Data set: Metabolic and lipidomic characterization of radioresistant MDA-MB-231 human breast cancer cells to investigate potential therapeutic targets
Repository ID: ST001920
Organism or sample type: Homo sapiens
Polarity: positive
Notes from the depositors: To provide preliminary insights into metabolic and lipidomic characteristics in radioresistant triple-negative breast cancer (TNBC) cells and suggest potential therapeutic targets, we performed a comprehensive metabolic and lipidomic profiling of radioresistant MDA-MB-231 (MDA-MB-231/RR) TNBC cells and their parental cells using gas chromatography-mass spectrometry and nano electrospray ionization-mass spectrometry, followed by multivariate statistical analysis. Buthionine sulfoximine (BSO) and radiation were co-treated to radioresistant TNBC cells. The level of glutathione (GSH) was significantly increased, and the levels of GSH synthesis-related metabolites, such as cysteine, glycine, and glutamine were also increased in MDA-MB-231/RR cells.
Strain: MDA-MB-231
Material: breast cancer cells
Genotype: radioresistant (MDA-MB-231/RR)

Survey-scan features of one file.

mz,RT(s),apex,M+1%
787.2,87,4.9e4,81
761.6,87,3.6e4,53
506.6,87,5.9e4,-
1013.1,87,4.6e4,-
786.3,87,4.6e4,-
585.4,87,4.4e4,-
802.2,87,4.1e4,-
615.0,88,8.0e4,62
613.3,88,6.1e4,60
818.7,88,6.0e4,-
612.6,88,5.9e4,54
611.1,88,5.7e4,47
632.8,88,5.3e4,-
630.8,88,5.0e4,-
595.0,88,4.9e4,-
609.1,88,4.7e4,-
616.0,88,4.7e4,-
617.0,88,4.6e4,35
592.9,88,4.5e4,-
616.7,88,4.5e4,-
610.8,88,4.3e4,62
614.3,88,4.2e4,-
599.1,88,4.0e4,-
818.4,88,3.9e4,-
610.1,88,3.9e4,-
649.2,88,3.8e4,-
624.8,88,3.8e4,45
592.5,88,3.8e4,-
611.6,88,3.7e4,-
610.4,88,3.7e4,-
627.0,88,3.7e4,60
608.5,88,3.7e4,-
617.3,88,3.6e4,44
628.6,88,3.6e4,50
626.6,88,3.6e4,-
625.1,88,3.5e4,48
631.8,88,3.4e4,-
803.3,88,1.2e5,-
1011.3,88,1.2e5,83
802.7,88,1.1e5,59
1012.7,88,9.3e4,55
801.0,88,9.1e4,70
819.1,88,7.4e4,57
760.5,88,6.8e4,48
801.8,88,5.9e4,-
801.5,88,5.6e4,-
585.1,88,5.3e4,50
823.1,88,5.0e4,69
787.7,88,4.7e4,72
1009.3,88,4.1e4,-
760.2,88,4.0e4,-
817.0,88,4.0e4,81
507.7,88,3.4e4,51
819.4,92,3.7e4,36
801.3,96,6.1e4,-
610.3,96,3.4e4,-
818.8,96,5.7e4,-
800.4,96,5.0e4,-
614.8,96,4.1e4,55
592.8,96,3.6e4,-
822.9,96,3.6e4,-
616.4,96,3.5e4,-
832.2,96,3.4e4,83
1011.6,96,1.5e5,74
1012.0,96,9.5e4,-
787.1,96,8.8e4,63
802.7,96,8.8e4,71
786.5,96,8.5e4,-
506.7,96,7.8e4,44
585.0,96,7.4e4,48
506.5,96,7.4e4,47
732.5,96,5.1e4,69
594.8,96,5.1e4,-
824.9,96,3.7e4,70
758.4,96,3.7e4,66
823.2,96,3.6e4,-
578.6,96,3.5e4,45
734.6,96,3.4e4,50
1011.2,96,1.8e5,63
760.5,96,1.0e5,-
801.0,96,9.9e4,70
800.6,96,9.6e4,59
786.7,96,9.2e4,68
803.4,96,9.1e4,-
787.5,96,7.9e4,-
786.2,96,5.7e4,-
819.4,96,5.6e4,53
1010.4,96,4.8e4,-
615.1,96,4.6e4,50
1009.9,96,4.4e4,-
1009.4,96,4.4e4,94
585.5,96,4.4e4,-
818.5,96,4.4e4,-
761.1,96,4.2e4,58
825.2,96,3.9e4,79
822.6,96,3.9e4,79
578.2,96,3.5e4,45
824.6,96,3.4e4,76
803.0,96,1.4e5,43
1012.3,96,1.1e5,65
761.6,96,8.6e4,-
819.1,96,7.6e4,66
802.4,96,6.9e4,-
585.2,96,6.5e4,55
819.7,96,5.4e4,53
789.2,96,4.8e4,52
818.2,96,4.3e4,-
608.6,96,4.2e4,56
507.4,96,3.9e4,-
816.7,96,3.8e4,83
809.6,96,3.5e4,76
895.8,96,3.5e4,37
804.4,96,9.0e4,37
788.5,96,7.8e4,61
824.1,96,3.7e4,-
734.1,96,3.5e4,-
1013.7,97,6.0e4,42
802.0,101,5.6e4,-
614.6,101,3.9e4,-
609.1,101,3.7e4,-
801.6,101,3.7e4,-
805.3,101,3.7e4,-
817.6,101,3.6e4,-
613.2,101,3.6e4,-
610.5,101,3.5e4,-
612.8,101,3.5e4,-
627.1,101,3.4e4,43
895.8,101,3.4e4,-
760.4,101,1.1e5,26
732.5,101,5.3e4,52
758.9,101,4.4e4,-
616.9,101,4.4e4,30
1009.1,101,4.3e4,-
823.5,101,4.0e4,-
816.1,101,4.0e4,-
824.5,101,3.9e4,-
819.7,101,3.9e4,-
825.3,101,3.8e4,-
824.8,101,3.8e4,-
822.5,101,3.7e4,-
579.4,101,3.6e4,-
825.8,101,3.6e4,54
746.5,101,3.6e4,53
611.0,101,3.5e4,-
806.4,101,3.6e4,-
614.9,101,4.8e4,60
817.9,101,3.5e4,-
593.0,101,3.5e4,-
801.4,101,6.5e4,-
584.8,101,4.3e4,-
782.6,101,3.6e4,59
802.2,101,8.3e4,-
761.4,101,5.4e4,-
610.8,101,4.8e4,-
819.7,101,4.7e4,-
786.2,101,4.7e4,-
594.7,101,3.9e4,-
507.3,101,3.7e4,-
594.4,101,3.6e4,-
1011.2,101,1.2e5,97
1010.7,101,7.0e4,-
800.3,101,4.1e4,-
507.5,101,3.9e4,-
595.0,101,3.5e4,-
787.2,101,9.1e4,-
786.6,101,8.4e4,58
506.6,101,7.5e4,48
800.9,101,6.8e4,-
585.5,101,4.4e4,-
758.6,101,4.1e4,-
1011.0,102,1.2e5,96
803.3,102,1.1e5,-
802.7,102,9.8e4,-
801.1,102,8.4e4,-
819.0,102,7.2e4,69
787.5,102,6.5e4,-
585.1,102,5.8e4,-
732.6,102,5.6e4,-
823.2,102,5.1e4,-
1010.3,102,4.7e4,-
1009.1,102,4.5e4,-
822.8,102,4.3e4,60
825.6,102,3.7e4,62
805.0,104,4.4e4,-
616.3,104,3.9e4,-
612.9,104,3.9e4,-
824.1,104,3.8e4,-
822.6,104,3.9e4,-
758.3,104,3.9e4,63
832.7,104,3.7e4,-
805.2,104,3.5e4,-
760.5,105,1.2e5,54
801.0,105,8.9e4,72
1010.5,105,6.3e4,-
732.6,105,5.7e4,55
732.5,105,5.6e4,56
584.7,105,5.2e4,-
788.4,105,4.8e4,70
818.3,105,4.5e4,-
1009.7,105,4.5e4,-
